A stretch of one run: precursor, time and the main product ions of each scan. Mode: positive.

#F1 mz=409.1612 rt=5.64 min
95.093 Th, 103;
109.099 Th, 76;
116.026 Th, 70;
123.116 Th, 106;
127.087 Th, 70;
153.104 Th, 70;
157.988 Th, 98;
164.932 Th, 109;
168.964 Th, 87;
174.996 Th, 143;
188.894 Th, 42;
191.053 Th, 59;
201.123 Th, 82;
205.197 Th, 68;
206.983 Th, 86;
216.119 Th, 48;
217.184 Th, 73;
219.102 Th, 56;
224.999 Th, 44;
231.937 Th, 73;
244.904 Th, 45;
250.947 Th, 59;
268.911 Th, 84;
270.906 Th, 54;
278.806 Th, 76;
282.075 Th, 90;
284.075 Th, 76;
289.105 Th, 100;
298.159 Th, 78;
305.988 Th, 78;
324.233 Th, 61;
327.103 Th, 67;
358.989 Th, 64;
365.109 Th, 78;
399.378 Th, 42;
409.165 Th, 1000

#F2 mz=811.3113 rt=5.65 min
86.093 Th, 45;
150.982 Th, 58;
175.051 Th, 49;
184.078 Th, 63;
202.105 Th, 55;
255.086 Th, 60;
264.273 Th, 44;
301.961 Th, 57;
308.759 Th, 71;
309.021 Th, 63;
366.839 Th, 47;
367.201 Th, 101;
368.967 Th, 77;
381.803 Th, 68;
394.006 Th, 58;
396.108 Th, 64;
404.020 Th, 44;
407.074 Th, 71;
409.157 Th, 50;
424.880 Th, 57;
425.135 Th, 1000;
426.139 Th, 222;
427.138 Th, 307;
428.789 Th, 49;
469.198 Th, 49;
472.809 Th, 50;
492.963 Th, 63;
527.761 Th, 57;
562.826 Th, 50;
578.663 Th, 57;
581.042 Th, 65;
608.215 Th, 77;
626.121 Th, 54;
678.277 Th, 49;
681.236 Th, 45;
791.105 Th, 52

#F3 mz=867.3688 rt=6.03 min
100.943 Th, 83;
125.033 Th, 74;
135.002 Th, 78;
136.074 Th, 80;
140.066 Th, 75;
168.043 Th, 74;
184.065 Th, 80;
298.214 Th, 92;
406.978 Th, 102;
437.198 Th, 86;
446.500 Th, 65;
452.007 Th, 68;
453.034 Th, 65;
453.110 Th, 56;
453.168 Th, 1000;
454.171 Th, 270;
454.309 Th, 66;
455.167 Th, 179;
507.376 Th, 75;
537.211 Th, 56;
539.171 Th, 81;
541.999 Th, 65;
551.005 Th, 62;
574.163 Th, 63;
620.983 Th, 57;
622.208 Th, 71;
643.051 Th, 59;
648.983 Th, 75;
659.084 Th, 75;
679.712 Th, 59;
714.650 Th, 68;
726.973 Th, 69;
745.000 Th, 63;
767.946 Th, 57;
788.307 Th, 81;
828.466 Th, 86

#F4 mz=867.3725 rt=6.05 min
119.084 Th, 45;
141.072 Th, 52;
148.956 Th, 50;
168.032 Th, 45;
184.067 Th, 44;
226.047 Th, 47;
338.269 Th, 42;
369.994 Th, 47;
437.194 Th, 45;
438.189 Th, 79;
453.167 Th, 1000;
454.172 Th, 258;
455.164 Th, 217;
531.022 Th, 42;
579.792 Th, 41;
587.780 Th, 43;
588.291 Th, 79;
608.226 Th, 51;
608.891 Th, 42

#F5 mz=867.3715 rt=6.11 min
437.190 Th, 67;
453.168 Th, 1000;
454.171 Th, 297;
455.170 Th, 111

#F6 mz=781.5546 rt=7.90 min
123.129 Th, 104;
128.052 Th, 121;
146.980 Th, 208;
184.074 Th, 1000;
185.096 Th, 100;
253.296 Th, 135;
343.186 Th, 130;
347.268 Th, 98;
380.336 Th, 104;
446.084 Th, 89;
502.195 Th, 109;
536.225 Th, 91;
542.541 Th, 115;
544.320 Th, 119;
550.501 Th, 96;
551.513 Th, 87;
556.482 Th, 93;
595.468 Th, 95;
597.479 Th, 109;
600.518 Th, 108;
605.570 Th, 98;
607.259 Th, 100;
637.553 Th, 119;
640.488 Th, 191;
641.584 Th, 104;
667.502 Th, 104;
699.212 Th, 89;
722.467 Th, 87;
722.541 Th, 98;
723.477 Th, 132;
725.558 Th, 139;
726.581 Th, 106;
760.467 Th, 89;
766.514 Th, 106;
766.635 Th, 89;
781.555 Th, 139

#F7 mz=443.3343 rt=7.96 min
118.972 Th, 127;
119.091 Th, 125;
120.080 Th, 107;
144.084 Th, 96;
149.134 Th, 104;
157.098 Th, 98;
170.093 Th, 84;
175.080 Th, 125;
175.167 Th, 81;
189.009 Th, 94;
189.044 Th, 106;
189.074 Th, 81;
190.062 Th, 102;
209.111 Th, 130;
213.033 Th, 83;
225.154 Th, 117;
236.097 Th, 90;
243.118 Th, 86;
259.058 Th, 77;
261.158 Th, 154;
285.276 Th, 86;
293.101 Th, 73;
299.197 Th, 142;
310.070 Th, 123;
313.195 Th, 100;
337.218 Th, 90;
367.380 Th, 96;
368.326 Th, 92;
371.204 Th, 90;
387.304 Th, 115;
390.200 Th, 117;
410.797 Th, 90;
425.380 Th, 115;
426.299 Th, 92;
441.307 Th, 86;
443.336 Th, 1000

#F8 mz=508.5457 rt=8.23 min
155.007 Th, 86;
158.023 Th, 90;
168.074 Th, 99;
198.975 Th, 56;
200.081 Th, 90;
201.066 Th, 62;
205.117 Th, 63;
213.073 Th, 65;
218.966 Th, 61;
240.133 Th, 99;
256.263 Th, 124;
266.271 Th, 92;
280.874 Th, 63;
295.027 Th, 89;
311.299 Th, 55;
313.305 Th, 68;
326.197 Th, 66;
326.337 Th, 63;
338.342 Th, 72;
352.003 Th, 72;
369.343 Th, 90;
369.371 Th, 99;
392.267 Th, 73;
394.309 Th, 61;
401.208 Th, 94;
421.906 Th, 65;
433.163 Th, 59;
434.335 Th, 83;
438.987 Th, 68;
441.335 Th, 55;
451.331 Th, 55;
451.427 Th, 82;
494.372 Th, 55;
506.355 Th, 66;
506.398 Th, 83;
508.545 Th, 1000

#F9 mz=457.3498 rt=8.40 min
56.948 Th, 118;
85.098 Th, 124;
105.069 Th, 111;
114.094 Th, 163;
123.114 Th, 103;
130.064 Th, 175;
138.094 Th, 107;
141.067 Th, 181;
142.856 Th, 122;
144.079 Th, 177;
156.138 Th, 118;
168.078 Th, 198;
173.021 Th, 130;
174.150 Th, 169;
182.102 Th, 113;
189.039 Th, 105;
194.095 Th, 146;
201.117 Th, 140;
227.145 Th, 134;
234.785 Th, 130;
240.189 Th, 109;
266.767 Th, 120;
269.231 Th, 111;
290.111 Th, 113;
325.308 Th, 223;
330.227 Th, 105;
348.250 Th, 101;
378.350 Th, 126;
382.340 Th, 206;
420.307 Th, 113;
433.201 Th, 115;
438.341 Th, 122;
439.342 Th, 105;
440.342 Th, 109;
440.434 Th, 134;
457.348 Th, 1000

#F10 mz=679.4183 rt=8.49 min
98.062 Th, 36;
121.104 Th, 29;
150.070 Th, 35;
162.042 Th, 38;
171.048 Th, 35;
175.051 Th, 28;
184.071 Th, 173;
196.835 Th, 35;
198.112 Th, 35;
205.126 Th, 29;
220.065 Th, 31;
253.131 Th, 31;
263.137 Th, 30;
280.058 Th, 36;
303.216 Th, 31;
324.203 Th, 59;
326.107 Th, 32;
353.268 Th, 60;
354.263 Th, 30;
363.182 Th, 31;
379.236 Th, 36;
416.183 Th, 47;
434.186 Th, 38;
447.083 Th, 36;
472.256 Th, 36;
473.246 Th, 33;
490.257 Th, 35;
492.279 Th, 41;
503.737 Th, 29;
528.300 Th, 31;
534.330 Th, 36;
619.997 Th, 31;
653.207 Th, 29;
668.825 Th, 28;
677.531 Th, 32;
679.417 Th, 1000

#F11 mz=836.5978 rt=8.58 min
86.095 Th, 51;
95.081 Th, 60;
120.961 Th, 52;
124.902 Th, 60;
132.103 Th, 50;
142.136 Th, 82;
147.118 Th, 51;
183.927 Th, 68;
184.074 Th, 1000;
185.075 Th, 68;
202.034 Th, 58;
207.999 Th, 58;
267.160 Th, 54;
305.268 Th, 54;
355.266 Th, 52;
545.409 Th, 58;
547.021 Th, 65;
575.503 Th, 130;
577.512 Th, 52;
623.903 Th, 59;
648.217 Th, 49;
653.465 Th, 51;
662.626 Th, 50;
667.545 Th, 63;
678.480 Th, 61;
679.539 Th, 57;
680.497 Th, 52;
712.376 Th, 51;
719.492 Th, 56;
778.552 Th, 50;
778.596 Th, 56;
809.662 Th, 56;
814.670 Th, 52;
819.604 Th, 53;
832.685 Th, 55;
834.515 Th, 53

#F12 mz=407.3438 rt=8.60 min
78.030 Th, 70;
80.045 Th, 40;
86.093 Th, 51;
95.087 Th, 41;
98.094 Th, 44;
124.997 Th, 63;
125.084 Th, 42;
144.077 Th, 32;
145.102 Th, 55;
148.077 Th, 33;
161.132 Th, 28;
169.075 Th, 30;
182.084 Th, 394;
183.089 Th, 36;
183.946 Th, 44;
184.073 Th, 122;
184.888 Th, 48;
185.076 Th, 47;
194.042 Th, 51;
195.093 Th, 55;
196.102 Th, 45;
223.047 Th, 44;
224.242 Th, 40;
264.269 Th, 88;
265.143 Th, 38;
265.272 Th, 42;
275.150 Th, 58;
288.180 Th, 31;
292.301 Th, 37;
294.992 Th, 27;
307.223 Th, 41;
327.660 Th, 48;
333.203 Th, 47;
391.343 Th, 49;
402.028 Th, 40;
407.340 Th, 1000

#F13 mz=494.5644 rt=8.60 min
87.890 Th, 55;
133.091 Th, 85;
140.068 Th, 143;
169.088 Th, 56;
177.093 Th, 55;
177.162 Th, 85;
189.107 Th, 78;
195.002 Th, 79;
206.149 Th, 87;
216.075 Th, 58;
218.916 Th, 58;
229.099 Th, 97;
235.172 Th, 81;
235.202 Th, 74;
237.151 Th, 114;
240.262 Th, 74;
266.274 Th, 84;
269.097 Th, 82;
270.274 Th, 67;
270.321 Th, 68;
303.271 Th, 68;
308.111 Th, 67;
331.098 Th, 79;
334.085 Th, 79;
340.353 Th, 70;
349.263 Th, 59;
364.171 Th, 64;
369.260 Th, 85;
379.282 Th, 56;
396.380 Th, 68;
420.241 Th, 90;
426.725 Th, 73;
445.068 Th, 87;
492.574 Th, 79;
492.896 Th, 55;
494.564 Th, 1000

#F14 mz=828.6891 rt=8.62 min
104.107 Th, 62;
106.117 Th, 53;
124.998 Th, 49;
142.025 Th, 55;
184.072 Th, 1000;
185.071 Th, 58;
185.104 Th, 73;
186.198 Th, 56;
312.086 Th, 53;
319.258 Th, 55;
322.153 Th, 52;
337.268 Th, 54;
350.137 Th, 54;
364.960 Th, 61;
421.261 Th, 53;
513.195 Th, 51;
619.626 Th, 52;
630.624 Th, 62;
648.617 Th, 91;
686.612 Th, 52;
687.625 Th, 69;
688.654 Th, 55;
690.633 Th, 49;
725.548 Th, 50;
727.545 Th, 62;
736.166 Th, 62;
772.640 Th, 50;
807.679 Th, 57;
810.672 Th, 89;
810.783 Th, 48;
811.683 Th, 121;
812.641 Th, 59;
823.038 Th, 69;
825.640 Th, 52;
825.743 Th, 48;
826.648 Th, 50

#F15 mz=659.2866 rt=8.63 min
119.923 Th, 89;
154.102 Th, 96;
182.069 Th, 82;
209.168 Th, 93;
219.113 Th, 63;
219.225 Th, 68;
220.168 Th, 75;
222.190 Th, 66;
224.129 Th, 72;
266.251 Th, 68;
283.137 Th, 84;
283.221 Th, 96;
289.197 Th, 72;
292.312 Th, 65;
296.127 Th, 70;
315.187 Th, 70;
323.184 Th, 81;
329.241 Th, 73;
339.283 Th, 68;
361.056 Th, 72;
370.358 Th, 76;
379.290 Th, 93;
391.162 Th, 65;
395.103 Th, 73;
403.277 Th, 71;
415.181 Th, 93;
526.181 Th, 122;
527.202 Th, 63;
581.243 Th, 101;
582.251 Th, 180;
583.240 Th, 185;
584.238 Th, 71;
637.302 Th, 65;
638.312 Th, 67;
639.317 Th, 242;
659.288 Th, 1000

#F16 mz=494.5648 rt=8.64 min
113.069 Th, 80;
140.068 Th, 116;
147.818 Th, 44;
159.107 Th, 50;
176.063 Th, 113;
184.070 Th, 116;
199.185 Th, 103;
206.766 Th, 63;
210.092 Th, 143;
220.047 Th, 88;
242.282 Th, 94;
251.045 Th, 111;
270.280 Th, 206;
270.311 Th, 95;
283.184 Th, 61;
284.326 Th, 74;
285.275 Th, 82;
291.225 Th, 76;
293.138 Th, 57;
323.349 Th, 50;
349.230 Th, 94;
352.279 Th, 137;
363.185 Th, 105;
364.198 Th, 94;
375.294 Th, 76;
382.164 Th, 92;
410.445 Th, 118;
437.181 Th, 99;
454.380 Th, 74;
492.089 Th, 52;
492.552 Th, 86;
494.565 Th, 1000

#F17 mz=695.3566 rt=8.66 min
144.062 Th, 118;
174.108 Th, 100;
182.120 Th, 150;
184.071 Th, 194;
196.114 Th, 83;
204.079 Th, 144;
245.224 Th, 102;
271.312 Th, 92;
313.309 Th, 98;
337.016 Th, 172;
366.987 Th, 118;
391.877 Th, 120;
393.074 Th, 146;
394.082 Th, 94;
427.259 Th, 85;
468.810 Th, 85;
488.655 Th, 83;
525.185 Th, 107;
561.167 Th, 122;
562.509 Th, 83;
580.630 Th, 104;
581.240 Th, 969;
582.244 Th, 385;
583.249 Th, 85;
584.237 Th, 105;
598.959 Th, 102;
612.841 Th, 92;
612.959 Th, 104;
613.170 Th, 83;
637.303 Th, 569;
638.313 Th, 159;
639.308 Th, 174;
658.317 Th, 104;
659.284 Th, 1000;
663.991 Th, 83;
678.421 Th, 111

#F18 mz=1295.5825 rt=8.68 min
300.956 Th, 67;
479.266 Th, 67;
526.341 Th, 89;
582.245 Th, 62;
592.327 Th, 62;
600.556 Th, 67;
631.129 Th, 70;
637.302 Th, 182;
638.299 Th, 303;
638.393 Th, 65;
639.307 Th, 112;
640.326 Th, 86;
654.328 Th, 77;
654.431 Th, 62;
655.320 Th, 114;
658.307 Th, 78;
659.286 Th, 1000;
659.378 Th, 89;
660.292 Th, 294;
661.136 Th, 64;
661.286 Th, 210;
663.054 Th, 83;
663.781 Th, 67;
668.593 Th, 70;
677.293 Th, 127;
678.323 Th, 78;
688.330 Th, 70;
700.314 Th, 74;
727.266 Th, 67;
732.330 Th, 75;
769.300 Th, 101;
797.508 Th, 78;
935.413 Th, 92;
938.656 Th, 74;
977.920 Th, 64;
1252.543 Th, 68

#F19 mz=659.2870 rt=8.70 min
97.098 Th, 85;
133.087 Th, 90;
175.104 Th, 64;
178.126 Th, 70;
179.026 Th, 78;
184.073 Th, 118;
251.180 Th, 61;
281.077 Th, 59;
303.226 Th, 59;
332.231 Th, 72;
341.208 Th, 90;
359.859 Th, 62;
360.184 Th, 63;
365.105 Th, 71;
376.245 Th, 58;
384.289 Th, 73;
391.170 Th, 57;
395.113 Th, 70;
428.867 Th, 65;
431.386 Th, 62;
434.086 Th, 61;
442.363 Th, 70;
469.129 Th, 56;
472.126 Th, 57;
509.827 Th, 69;
512.182 Th, 59;
581.234 Th, 59;
582.241 Th, 97;
583.250 Th, 364;
584.259 Th, 98;
603.341 Th, 59;
628.600 Th, 57;
638.317 Th, 101;
639.323 Th, 96;
640.306 Th, 77;
659.284 Th, 1000

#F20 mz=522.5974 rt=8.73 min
93.072 Th, 124;
98.982 Th, 118;
137.131 Th, 74;
140.068 Th, 89;
168.032 Th, 65;
175.120 Th, 92;
176.063 Th, 74;
183.087 Th, 60;
184.021 Th, 74;
184.075 Th, 77;
184.953 Th, 63;
194.012 Th, 97;
237.081 Th, 94;
238.117 Th, 61;
264.105 Th, 82;
264.279 Th, 69;
270.308 Th, 58;
374.278 Th, 110;
382.378 Th, 77;
385.322 Th, 79;
394.985 Th, 86;
405.295 Th, 69;
434.331 Th, 37;
450.942 Th, 73;
463.677 Th, 71;
464.362 Th, 52;
465.172 Th, 50;
472.563 Th, 50;
486.330 Th, 47;
498.819 Th, 66;
504.518 Th, 98;
506.516 Th, 81;
518.219 Th, 47;
520.357 Th, 60;
520.480 Th, 45;
522.596 Th, 1000

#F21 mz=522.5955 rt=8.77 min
126.087 Th, 85;
130.048 Th, 88;
140.075 Th, 65;
147.077 Th, 76;
173.129 Th, 96;
176.152 Th, 92;
212.105 Th, 71;
226.896 Th, 79;
228.111 Th, 68;
238.120 Th, 62;
242.725 Th, 60;
245.891 Th, 133;
255.782 Th, 84;
256.259 Th, 63;
263.024 Th, 58;
267.111 Th, 104;
270.314 Th, 172;
280.265 Th, 73;
292.013 Th, 60;
321.215 Th, 82;
368.314 Th, 60;
380.906 Th, 81;
381.318 Th, 68;
383.362 Th, 63;
405.007 Th, 136;
436.264 Th, 85;
452.277 Th, 71;
461.292 Th, 58;
475.289 Th, 58;
483.367 Th, 66;
484.372 Th, 79;
508.020 Th, 87;
520.303 Th, 63;
520.389 Th, 85;
520.593 Th, 114;
522.595 Th, 1000

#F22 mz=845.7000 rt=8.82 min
124.997 Th, 78;
135.113 Th, 79;
175.109 Th, 62;
179.138 Th, 74;
184.074 Th, 1000;
185.077 Th, 230;
188.206 Th, 70;
319.184 Th, 55;
323.335 Th, 55;
326.898 Th, 54;
341.307 Th, 65;
397.367 Th, 65;
410.261 Th, 54;
435.243 Th, 61;
448.282 Th, 73;
460.008 Th, 58;
460.669 Th, 64;
505.394 Th, 59;
570.326 Th, 57;
582.198 Th, 65;
643.615 Th, 66;
648.638 Th, 64;
660.615 Th, 77;
661.608 Th, 118;
666.481 Th, 81;
705.523 Th, 70;
727.594 Th, 83;
730.294 Th, 58;
748.634 Th, 64;
759.552 Th, 55;
763.435 Th, 78;
763.562 Th, 60;
778.520 Th, 59;
780.554 Th, 58;
781.554 Th, 54;
804.553 Th, 59

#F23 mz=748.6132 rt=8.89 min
98.984 Th, 50;
109.101 Th, 49;
125.009 Th, 66;
134.108 Th, 60;
142.953 Th, 59;
184.073 Th, 1000;
186.076 Th, 63;
204.089 Th, 95;
228.159 Th, 49;
232.079 Th, 57;
236.237 Th, 50;
241.206 Th, 51;
246.858 Th, 50;
265.072 Th, 61;
291.201 Th, 53;
305.161 Th, 49;
312.247 Th, 53;
377.696 Th, 52;
381.255 Th, 53;
392.185 Th, 52;
445.315 Th, 52;
477.341 Th, 54;
487.444 Th, 50;
502.368 Th, 51;
563.335 Th, 50;
577.524 Th, 58;
589.481 Th, 81;
603.527 Th, 57;
604.533 Th, 107;
605.548 Th, 63;
606.552 Th, 120;
630.624 Th, 49;
634.630 Th, 57;
694.504 Th, 51;
746.601 Th, 86;
748.618 Th, 72

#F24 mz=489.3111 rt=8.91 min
86.097 Th, 110;
95.083 Th, 55;
117.959 Th, 66;
141.065 Th, 91;
172.954 Th, 110;
184.067 Th, 112;
185.053 Th, 87;
194.999 Th, 60;
199.048 Th, 92;
202.105 Th, 92;
217.088 Th, 99;
223.113 Th, 76;
240.185 Th, 64;
242.087 Th, 82;
243.093 Th, 68;
246.948 Th, 135;
257.183 Th, 117;
258.274 Th, 119;
267.124 Th, 69;
269.185 Th, 92;
278.192 Th, 75;
320.179 Th, 101;
332.347 Th, 99;
352.223 Th, 85;
352.723 Th, 82;
363.185 Th, 80;
375.170 Th, 69;
387.330 Th, 114;
423.332 Th, 112;
437.202 Th, 101;
469.314 Th, 60;
471.436 Th, 64;
472.256 Th, 55;
487.325 Th, 85;
487.426 Th, 60;
489.312 Th, 1000

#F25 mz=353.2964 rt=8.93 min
51.896 Th, 114;
82.065 Th, 62;
98.986 Th, 109;
116.970 Th, 83;
125.000 Th, 54;
125.129 Th, 112;
126.042 Th, 83;
126.979 Th, 52;
139.150 Th, 76;
141.992 Th, 94;
144.990 Th, 68;
173.008 Th, 85;
184.071 Th, 1000;
186.082 Th, 49;
210.118 Th, 112;
214.177 Th, 88;
231.144 Th, 101;
237.115 Th, 85;
259.118 Th, 46;
261.161 Th, 86;
264.262 Th, 327;
264.328 Th, 96;
265.274 Th, 122;
266.287 Th, 60;
270.314 Th, 63;
271.171 Th, 83;
284.286 Th, 60;
285.158 Th, 59;
285.850 Th, 68;
312.286 Th, 81;
313.179 Th, 44;
318.286 Th, 46;
331.310 Th, 75;
338.346 Th, 85;
351.250 Th, 76

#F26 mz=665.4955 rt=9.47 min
159.082 Th, 84;
162.956 Th, 111;
182.152 Th, 88;
184.073 Th, 116;
232.124 Th, 88;
237.090 Th, 83;
250.252 Th, 79;
252.265 Th, 96;
265.268 Th, 98;
281.257 Th, 98;
283.271 Th, 116;
293.210 Th, 93;
296.192 Th, 94;
309.188 Th, 72;
311.298 Th, 94;
314.306 Th, 76;
317.312 Th, 96;
318.297 Th, 77;
367.189 Th, 83;
397.391 Th, 83;
409.287 Th, 86;
496.265 Th, 93;
503.506 Th, 104;
503.568 Th, 121;
518.355 Th, 86;
520.502 Th, 74;
521.508 Th, 96;
549.489 Th, 77;
552.338 Th, 150;
569.405 Th, 93;
609.353 Th, 77;
620.517 Th, 118;
660.104 Th, 74;
662.763 Th, 88;
663.408 Th, 98;
665.497 Th, 1000

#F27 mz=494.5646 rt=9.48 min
81.069 Th, 19;
85.098 Th, 23;
89.062 Th, 17;
101.069 Th, 15;
116.114 Th, 15;
133.108 Th, 16;
168.179 Th, 15;
184.073 Th, 17;
195.124 Th, 16;
208.103 Th, 16;
242.244 Th, 46;
242.279 Th, 48;
243.285 Th, 16;
252.051 Th, 19;
254.056 Th, 16;
256.259 Th, 14;
256.297 Th, 17;
270.281 Th, 29;
270.317 Th, 17;
271.322 Th, 15;
280.271 Th, 14;
291.002 Th, 21;
305.199 Th, 17;
325.236 Th, 15;
350.937 Th, 15;
352.391 Th, 16;
362.058 Th, 14;
370.786 Th, 16;
372.852 Th, 15;
388.129 Th, 14;
399.935 Th, 15;
410.905 Th, 16;
449.516 Th, 19;
480.491 Th, 17;
492.826 Th, 15;
494.566 Th, 1000

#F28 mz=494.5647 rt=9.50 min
88.073 Th, 16;
105.075 Th, 19;
116.109 Th, 16;
126.064 Th, 20;
132.103 Th, 22;
156.980 Th, 15;
161.059 Th, 19;
168.038 Th, 20;
170.957 Th, 16;
176.065 Th, 16;
184.075 Th, 34;
185.891 Th, 16;
242.250 Th, 31;
242.285 Th, 66;
256.266 Th, 15;
257.247 Th, 15;
270.283 Th, 16;
270.312 Th, 30;
271.282 Th, 15;
271.322 Th, 16;
278.988 Th, 16;
283.167 Th, 14;
284.291 Th, 16;
316.975 Th, 15;
326.334 Th, 14;
327.347 Th, 19;
341.799 Th, 19;
344.882 Th, 21;
376.315 Th, 15;
413.419 Th, 17;
417.345 Th, 20;
434.302 Th, 16;
476.013 Th, 16;
492.536 Th, 22;
492.570 Th, 15;
494.565 Th, 1000

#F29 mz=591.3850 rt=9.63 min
118.084 Th, 100;
144.077 Th, 162;
161.059 Th, 118;
172.165 Th, 92;
177.085 Th, 134;
181.048 Th, 84;
189.063 Th, 90;
190.092 Th, 124;
195.066 Th, 102;
207.072 Th, 112;
210.109 Th, 116;
217.202 Th, 90;
227.127 Th, 142;
269.133 Th, 90;
283.258 Th, 86;
309.319 Th, 114;
310.784 Th, 106;
311.899 Th, 130;
312.384 Th, 90;
341.299 Th, 94;
380.332 Th, 94;
461.249 Th, 130;
477.436 Th, 116;
479.259 Th, 206;
480.257 Th, 114;
481.270 Th, 116;
528.396 Th, 104;
537.399 Th, 104;
544.570 Th, 108;
545.359 Th, 86;
556.555 Th, 106;
588.560 Th, 349;
589.346 Th, 188;
589.386 Th, 240;
589.438 Th, 126;
591.380 Th, 1000

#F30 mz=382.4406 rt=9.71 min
108.082 Th, 170;
112.995 Th, 122;
128.063 Th, 84;
130.155 Th, 115;
147.121 Th, 117;
149.134 Th, 132;
172.128 Th, 108;
185.010 Th, 120;
201.157 Th, 110;
222.187 Th, 105;
264.257 Th, 127;
271.247 Th, 144;
295.112 Th, 96;
297.267 Th, 79;
300.322 Th, 100;
324.319 Th, 170;
338.368 Th, 108;
364.293 Th, 81;
366.203 Th, 89;
380.340 Th, 108;
382.439 Th, 1000

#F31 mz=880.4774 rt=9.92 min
145.117 Th, 165;
184.072 Th, 140;
185.077 Th, 138;
261.916 Th, 128;
269.003 Th, 138;
275.252 Th, 128;
283.261 Th, 122;
284.997 Th, 126;
305.982 Th, 1000;
306.981 Th, 369;
307.981 Th, 193;
459.119 Th, 151;
487.259 Th, 140;
538.492 Th, 140;
560.224 Th, 133;
563.212 Th, 124;
575.514 Th, 128;
603.600 Th, 142;
605.548 Th, 122;
618.518 Th, 122;
643.544 Th, 135;
656.580 Th, 122;
669.597 Th, 133;
700.499 Th, 122;
725.570 Th, 135;
762.556 Th, 151;
775.378 Th, 124;
778.544 Th, 156;
780.529 Th, 197;
788.518 Th, 126;
809.606 Th, 133;
822.582 Th, 147;
846.563 Th, 122;
877.651 Th, 126;
878.476 Th, 161;
880.469 Th, 635

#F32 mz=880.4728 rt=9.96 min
104.114 Th, 152;
147.121 Th, 129;
184.073 Th, 258;
203.180 Th, 127;
203.827 Th, 132;
208.046 Th, 198;
241.086 Th, 139;
266.959 Th, 134;
268.002 Th, 162;
287.991 Th, 149;
303.990 Th, 132;
304.026 Th, 162;
305.982 Th, 1000;
306.978 Th, 230;
307.981 Th, 314;
308.120 Th, 152;
323.013 Th, 154;
381.158 Th, 139;
399.188 Th, 129;
505.202 Th, 167;
525.134 Th, 149;
537.408 Th, 172;
543.323 Th, 139;
576.504 Th, 134;
597.491 Th, 137;
603.541 Th, 154;
628.595 Th, 137;
666.535 Th, 170;
734.802 Th, 127;
741.548 Th, 139;
747.253 Th, 160;
748.389 Th, 137;
753.564 Th, 127;
841.504 Th, 127;
877.512 Th, 203;
880.476 Th, 803

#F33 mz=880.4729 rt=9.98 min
86.093 Th, 249;
140.070 Th, 161;
155.899 Th, 145;
168.110 Th, 176;
184.074 Th, 479;
206.900 Th, 145;
241.114 Th, 173;
246.898 Th, 136;
264.250 Th, 136;
267.124 Th, 150;
283.994 Th, 139;
284.997 Th, 164;
286.018 Th, 159;
303.986 Th, 142;
305.982 Th, 1000;
306.979 Th, 224;
307.982 Th, 323;
325.167 Th, 142;
504.344 Th, 170;
517.292 Th, 136;
524.127 Th, 181;
562.491 Th, 153;
575.492 Th, 281;
596.476 Th, 153;
603.539 Th, 187;
619.532 Th, 159;
663.566 Th, 136;
671.465 Th, 159;
725.568 Th, 198;
726.543 Th, 142;
737.595 Th, 150;
801.690 Th, 153;
810.589 Th, 235;
810.676 Th, 139;
863.471 Th, 150;
880.470 Th, 583

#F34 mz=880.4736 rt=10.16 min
102.091 Th, 129;
104.105 Th, 141;
111.078 Th, 108;
146.982 Th, 145;
184.071 Th, 155;
202.133 Th, 106;
207.995 Th, 130;
241.259 Th, 110;
252.264 Th, 104;
263.827 Th, 151;
264.269 Th, 221;
267.999 Th, 110;
270.014 Th, 129;
272.251 Th, 122;
303.984 Th, 118;
305.982 Th, 1000;
306.978 Th, 285;
314.268 Th, 130;
444.058 Th, 104;
506.500 Th, 245;
509.249 Th, 116;
518.495 Th, 382;
519.503 Th, 289;
520.512 Th, 129;
536.505 Th, 341;
537.503 Th, 207;
575.502 Th, 133;
588.551 Th, 104;
638.497 Th, 104;
698.542 Th, 147;
762.562 Th, 106;
810.605 Th, 141;
858.479 Th, 112;
861.615 Th, 135;
877.597 Th, 120;
880.478 Th, 837

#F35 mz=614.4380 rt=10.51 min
89.060 Th, 86;
109.103 Th, 78;
133.086 Th, 102;
152.152 Th, 75;
156.135 Th, 66;
162.080 Th, 69;
162.908 Th, 91;
173.134 Th, 88;
199.062 Th, 91;
209.125 Th, 92;
276.130 Th, 63;
281.097 Th, 73;
282.288 Th, 78;
283.287 Th, 83;
299.306 Th, 70;
309.321 Th, 146;
310.175 Th, 64;
311.293 Th, 91;
313.274 Th, 83;
315.187 Th, 86;
339.293 Th, 63;
342.914 Th, 63;
354.315 Th, 83;
372.194 Th, 69;
390.189 Th, 139;
428.983 Th, 73;
502.314 Th, 205;
504.313 Th, 73;
529.315 Th, 69;
544.403 Th, 73;
560.376 Th, 67;
567.582 Th, 107;
576.399 Th, 76;
611.479 Th, 70;
612.655 Th, 76;
614.440 Th, 1000

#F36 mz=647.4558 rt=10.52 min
133.088 Th, 119;
140.073 Th, 140;
151.112 Th, 142;
153.087 Th, 137;
178.150 Th, 134;
205.152 Th, 129;
217.190 Th, 124;
227.199 Th, 160;
229.094 Th, 145;
250.092 Th, 145;
250.258 Th, 152;
333.011 Th, 111;
335.230 Th, 109;
336.229 Th, 124;
343.253 Th, 165;
391.248 Th, 111;
437.165 Th, 145;
437.381 Th, 109;
500.971 Th, 116;
533.398 Th, 129;
535.320 Th, 176;
536.315 Th, 114;
536.648 Th, 142;
538.349 Th, 137;
562.142 Th, 137;
587.553 Th, 124;
588.551 Th, 119;
589.477 Th, 150;
605.189 Th, 145;
613.875 Th, 119;
630.476 Th, 121;
644.529 Th, 109;
644.599 Th, 163;
645.461 Th, 111;
645.601 Th, 191;
647.456 Th, 1000

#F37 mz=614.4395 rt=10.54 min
124.095 Th, 90;
133.085 Th, 97;
177.085 Th, 116;
177.106 Th, 97;
177.170 Th, 90;
190.021 Th, 131;
204.139 Th, 116;
221.042 Th, 125;
224.094 Th, 103;
267.079 Th, 166;
283.285 Th, 209;
299.310 Th, 155;
300.308 Th, 131;
309.330 Th, 101;
310.304 Th, 95;
311.310 Th, 114;
313.267 Th, 88;
328.330 Th, 108;
342.057 Th, 86;
346.986 Th, 108;
358.048 Th, 110;
391.229 Th, 90;
415.317 Th, 92;
432.390 Th, 120;
446.273 Th, 118;
468.437 Th, 86;
501.959 Th, 125;
502.310 Th, 230;
503.312 Th, 250;
504.326 Th, 95;
513.425 Th, 120;
559.422 Th, 125;
559.549 Th, 138;
560.527 Th, 157;
578.530 Th, 125;
614.441 Th, 1000

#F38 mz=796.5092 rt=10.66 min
101.071 Th, 118;
111.120 Th, 86;
129.053 Th, 90;
133.099 Th, 134;
170.113 Th, 101;
173.040 Th, 93;
184.075 Th, 267;
203.181 Th, 97;
223.134 Th, 93;
227.133 Th, 127;
233.037 Th, 146;
299.304 Th, 97;
348.154 Th, 90;
415.318 Th, 104;
543.495 Th, 91;
591.333 Th, 110;
613.477 Th, 101;
620.419 Th, 108;
624.561 Th, 103;
628.525 Th, 129;
662.600 Th, 103;
667.478 Th, 90;
671.487 Th, 99;
674.607 Th, 116;
721.469 Th, 90;
737.840 Th, 86;
738.486 Th, 140;
738.550 Th, 1000;
738.661 Th, 99;
739.554 Th, 142;
740.545 Th, 101;
752.431 Th, 149;
781.452 Th, 112;
793.568 Th, 88;
794.909 Th, 88;
796.503 Th, 101

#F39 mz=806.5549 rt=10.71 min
83.039 Th, 116;
109.969 Th, 114;
123.116 Th, 118;
146.982 Th, 264;
151.107 Th, 120;
153.132 Th, 124;
184.075 Th, 454;
185.078 Th, 98;
285.014 Th, 131;
291.213 Th, 127;
292.004 Th, 114;
302.010 Th, 98;
305.989 Th, 98;
361.344 Th, 114;
413.255 Th, 129;
417.265 Th, 96;
510.377 Th, 124;
578.426 Th, 112;
600.120 Th, 102;
601.521 Th, 96;
620.554 Th, 102;
621.498 Th, 156;
623.489 Th, 152;
721.870 Th, 98;
738.551 Th, 1000;
739.543 Th, 262;
740.562 Th, 110;
745.465 Th, 208;
748.494 Th, 100;
749.510 Th, 141;
760.551 Th, 170;
761.522 Th, 104;
781.553 Th, 102;
804.563 Th, 112;
804.623 Th, 149;
806.567 Th, 332

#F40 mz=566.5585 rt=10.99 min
102.097 Th, 173;
111.116 Th, 107;
137.975 Th, 105;
155.185 Th, 130;
158.964 Th, 128;
239.232 Th, 101;
247.245 Th, 107;
252.260 Th, 182;
252.284 Th, 109;
253.271 Th, 101;
264.269 Th, 1000;
265.275 Th, 177;
266.280 Th, 126;
268.295 Th, 97;
281.296 Th, 105;
282.279 Th, 575;
283.281 Th, 208;
284.297 Th, 274;
293.295 Th, 111;
299.304 Th, 109;
310.309 Th, 363;
311.359 Th, 134;
327.341 Th, 153;
328.349 Th, 89;
384.246 Th, 95;
429.318 Th, 188;
437.361 Th, 91;
442.196 Th, 105;
445.341 Th, 134;
503.305 Th, 89;
548.530 Th, 105;
549.545 Th, 97;
564.548 Th, 99;
564.604 Th, 101;
564.619 Th, 140;
566.562 Th, 258

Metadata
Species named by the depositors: Homo sapiens
Mass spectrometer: maXis
Preparation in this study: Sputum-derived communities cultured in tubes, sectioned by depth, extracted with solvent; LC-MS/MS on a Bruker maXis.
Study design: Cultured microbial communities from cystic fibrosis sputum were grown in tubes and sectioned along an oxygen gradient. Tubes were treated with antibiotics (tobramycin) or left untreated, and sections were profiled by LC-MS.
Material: sputum culture section
Treatment: untreated
Project: 3D WinCF Tubes
Tags: cystic fibrosis
